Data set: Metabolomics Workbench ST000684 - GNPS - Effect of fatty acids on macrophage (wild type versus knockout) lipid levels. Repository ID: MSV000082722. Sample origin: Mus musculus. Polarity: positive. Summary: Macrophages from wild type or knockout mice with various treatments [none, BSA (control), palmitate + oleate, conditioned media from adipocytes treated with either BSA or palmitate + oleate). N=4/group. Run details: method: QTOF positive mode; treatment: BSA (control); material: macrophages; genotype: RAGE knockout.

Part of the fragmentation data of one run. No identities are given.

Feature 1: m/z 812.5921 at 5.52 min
[754.5392,999] [627.5267,526] [184.0727,153] [626.5225,83] [625.5195,62] [794.5880,45] [671.5582,42] [653.5437,20] [671.4950,11] [341.3038,10].

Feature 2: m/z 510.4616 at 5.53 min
[510.4655,999] [475.4716,203] [59.0627,198] [469.3420,125] [493.3855,102] [492.4195,90] [493.4646,70] [452.4110,67] [450.3027,37] [392.2087,34].

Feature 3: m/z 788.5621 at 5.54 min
[730.5399,999] [599.5054,235] [184.0736,137] [603.5287,33] [771.5225,26] [313.2729,16].

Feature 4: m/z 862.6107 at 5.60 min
[804.5526,999] [862.6089,659] [585.5239,272] [184.0736,110] [845.5582,96] [602.5267,80] [677.5422,39] [844.6142,36] [520.5048,18] [601.5151,14].

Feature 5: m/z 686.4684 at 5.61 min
[545.4575,999] [391.2861,589] [149.0239,216] [627.4418,206] [279.1575,192] [205.0858,62] [167.0325,60] [481.4589,51] [408.3173,45] [184.0755,44].

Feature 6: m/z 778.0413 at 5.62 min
[719.4595,999] [720.5367,880] [595.4709,730] [719.5403,392] [184.0724,351] [573.4834,163] [146.9801,67] [776.0511,52] [185.0768,45] [593.5696,45].

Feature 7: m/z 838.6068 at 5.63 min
[780.5551,999] [838.6049,264] [184.0731,118] [653.5408,62] [697.5072,27] [652.5392,14].

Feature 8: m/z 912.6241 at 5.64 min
[854.5733,999] [912.6161,310] [635.5372,274] [895.5771,122] [184.0724,83] [652.5471,30].

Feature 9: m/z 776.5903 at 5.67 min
[718.5408,999] [776.5884,387] [184.0737,176] [339.2906,127] [340.2923,121] [496.3428,13].

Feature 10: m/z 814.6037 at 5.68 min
[756.5571,999] [814.5997,586] [184.0726,170] [625.5234,41] [631.4732,27] [755.4679,22] [629.5466,12].

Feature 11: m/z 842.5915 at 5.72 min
[339.2881,999] [389.3073,927] [842.5977,631] [825.5638,406] [807.5399,100] [784.5681,60] [184.0724,55] [653.5529,52] [807.5750,43] [342.3093,29].

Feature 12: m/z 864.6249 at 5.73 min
[806.5757,999] [864.6307,354] [184.0722,137] [781.5825,48] [807.5618,25] [781.5468,18] [587.5183,12].

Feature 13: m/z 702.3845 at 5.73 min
[184.0721,999] [685.5799,159] [124.9982,74] [185.0677,45] [69.9052,18].

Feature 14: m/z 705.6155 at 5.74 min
[184.0729,999] [185.0758,594] [186.0776,318] [687.5723,124] [124.9998,58] [703.3248,56] [86.0977,24].

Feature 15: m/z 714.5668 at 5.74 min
[703.5711,999] [184.0732,379] [666.4799,316] [704.5811,255] [542.4911,229] [573.4931,157] [667.4882,77] [543.4952,27] [543.5109,27] [502.5098,23].

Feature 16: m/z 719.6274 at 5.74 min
[184.0732,999] [719.6237,661] [185.0754,117] [124.9990,24].

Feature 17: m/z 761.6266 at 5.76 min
[703.5751,999] [184.0729,250] [761.6238,152] [576.5110,22] [685.5646,12].

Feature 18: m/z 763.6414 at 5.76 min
[705.5836,999] [578.5253,273] [622.4937,209] [184.0730,195] [704.5782,90] [185.0750,48] [706.5417,45] [725.5652,35] [186.0783,23] [542.4895,21].

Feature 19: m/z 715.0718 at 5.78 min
[704.5780,999] [703.5728,983] [574.4904,849] [706.5381,817] [184.0726,814] [666.4794,412] [667.4877,340] [715.0621,312] [542.4912,251] [543.4927,207].

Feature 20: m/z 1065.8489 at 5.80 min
[703.5754,999] [725.5568,684] [1065.8401,220] [704.5774,219] [184.0725,161] [666.4818,148] [726.5594,138] [542.4877,33] [667.4844,15] [886.6320,13].

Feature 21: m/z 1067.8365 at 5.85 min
[703.5727,999] [725.5573,807] [704.5755,602] [1067.8208,520] [706.5416,488] [726.5576,427] [184.0714,309] [728.5248,222] [707.5441,210] [705.5798,160].

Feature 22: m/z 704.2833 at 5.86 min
[184.0726,999] [185.0760,372] [686.5674,97] [702.3264,49] [125.0000,45] [86.0979,20].

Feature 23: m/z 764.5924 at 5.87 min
[706.5399,999] [579.5270,363] [623.5043,296] [184.0735,168] [578.5217,72] [577.5184,58].

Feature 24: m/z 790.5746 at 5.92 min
[732.5551,999] [184.0736,154] [369.3519,31] [605.5451,14] [649.5118,13] [404.3904,11].

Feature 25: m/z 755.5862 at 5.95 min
[696.4670,999] [572.4741,700] [550.4874,227] [146.9810,125] [571.4687,100] [695.4656,94] [184.0728,39].

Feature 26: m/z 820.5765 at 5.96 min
[820.5877,999] [733.5580,424] [184.0730,196] [732.5587,67] [185.0751,9] [754.5589,8] [124.9983,6] [803.5710,5].

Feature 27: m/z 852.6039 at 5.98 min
[852.6090,999] [794.5669,428] [184.0739,107] [734.5612,96] [579.5275,93] [653.5313,83] [653.5577,66] [667.5813,66] [578.5224,61] [754.5301,51].

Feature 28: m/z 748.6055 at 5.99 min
[748.5992,999] [184.0745,166] [563.5042,82] [386.2757,22] [690.5404,19] [363.2546,17] [607.4733,14] [385.2795,13] [387.2858,12] [607.5198,12].

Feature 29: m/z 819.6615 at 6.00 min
[732.5557,999] [184.0731,150] [761.5839,15] [730.2086,12] [364.2865,10].

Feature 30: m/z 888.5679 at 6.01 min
[871.3812,999] [628.5386,895] [888.5771,500] [627.5330,163] [342.3093,44] [341.3005,41] [635.2281,33] [829.5359,29] [611.5450,29] [703.5521,24].
